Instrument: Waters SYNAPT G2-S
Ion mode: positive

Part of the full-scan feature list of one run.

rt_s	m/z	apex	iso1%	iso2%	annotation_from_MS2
229	191.143	2.7e3	-	-
229	191.107	2.7e3	-	-
229	305.159	2.2e3	-	-
229	151.075	2.2e3	-	-
232	130.065	5.6e4	-	-
232	483.145	3.5e4	21	4
232	267.121	2.1e4	-	-
232	302.195	1.7e4	18	-
232	349.088	8.2e3	-	-
232	307.114	5.9e3	-	-
232	358.221	5.9e3	-	-
232	207.101	5.8e3	-	-
232	249.111	4.3e3	16	-
232	173.078	3.6e3	-	-
232	499.115	3.3e3	-	-
232	231.100	3.0e3	-	-
232	514.074	2.9e3	-	-
232	328.210	2.7e3	-	-
232	149.096	2.6e3	-	-
232	221.116	2.5e3	-	-
232	203.106	2.4e3	-	-
232	189.090	2.3e3	-	-
236	165.054	2.5e3	-	-
241	103.054	1.0e5	-	-
241	118.065	1.1e4	-	-
241	425.142	7.6e3	22	-
241	407.131	3.4e3	28	-
241	481.129	3.1e3	28	-
241	113.986	2.6e3	-	-
241	383.130	2.6e3	-	-
241	233.117	2.6e3	-	-
244	185.115	1.0e4	-	-
244	274.201	5.4e3	-	-
244	284.185	2.5e3	-	-
249	311.146	5.8e3	-	-
252	421.145	2.2e3	-	-
257	211.094	9.9e3	-	-
257	233.076	8.7e3	-	-
257	358.221	7.0e3	-	-
257	265.104	5.9e3	18	-
257	139.006	3.0e3	-	-
257	489.193	2.1e3	-	-
257	399.161	2.0e3	-	-
260	197.081	1.4e4	-	-
260	161.060	6.9e3	-	-
260	369.151	6.8e3	21	-
260	333.130	2.8e3	-	-
260	133.065	2.8e3	-	-
260	140.068	2.1e3	-	-
269	274.201	2.6e4	-	-
269	130.065	2.2e4	-	-
269	245.153	4.3e3	-	-
269	149.096	4.1e3	-	-
269	221.078	3.0e3	-	-
272	328.211	2.5e4	-	-
272	257.189	1.6e4	-	-
272	303.195	1.6e4	-	-
272	285.184	1.3e4	17	-
272	315.128	6.4e3	-	-
272	267.119	3.5e3	-	-
277	369.151	1.0e5	16	-
277	271.165	6.2e4	-	-	C13H23N2O4+
277	130.050	1.4e4	-	-
277	294.149	1.3e4	14	-
277	311.148	8.6e3	-	-
277	254.138	8.3e3	-	-
277	129.066	6.9e3	-	-
277	125.096	6.4e3	-	-
277	391.133	5.4e3	-	-
277	409.182	4.0e3	12	-
277	135.117	3.8e3	-	-
277	107.086	3.3e3	-	-
277	163.075	2.4e3	-	-
280	149.132	3.6e3	-	-
280	223.072	3.3e3	-	-
280	253.141	3.2e3	-	-
280	371.167	2.9e3	-	-
280	147.117	2.6e3	-	-
280	451.153	2.5e3	-	-
285	203.109	6.8e3	-	-
288	285.185	2.9e3	-	-
288	235.132	2.5e3	-	-
292	369.151	1.2e4	-	-
292	286.201	9.4e3	-	-
292	333.131	2.7e3	-	-
292	407.166	2.1e3	-	-
297	328.211	3.6e3	-	-
297	113.964	2.5e3	-	-
300	121.065	6.0e3	-	-
300	195.912	3.5e3	-	-
305	411.161	1.6e4	19	-
305	235.131	5.1e3	-	-
308	330.227	5.1e4	-	-
308	165.091	5.9e3	14	-
308	537.228	5.5e3	21	-
313	267.120	4.5e4	13	-
313	209.117	6.3e3	-	-
313	283.086	3.4e3	-	-
313	227.128	2.4e3	-	-
316	349.088	2.6e3	-	-
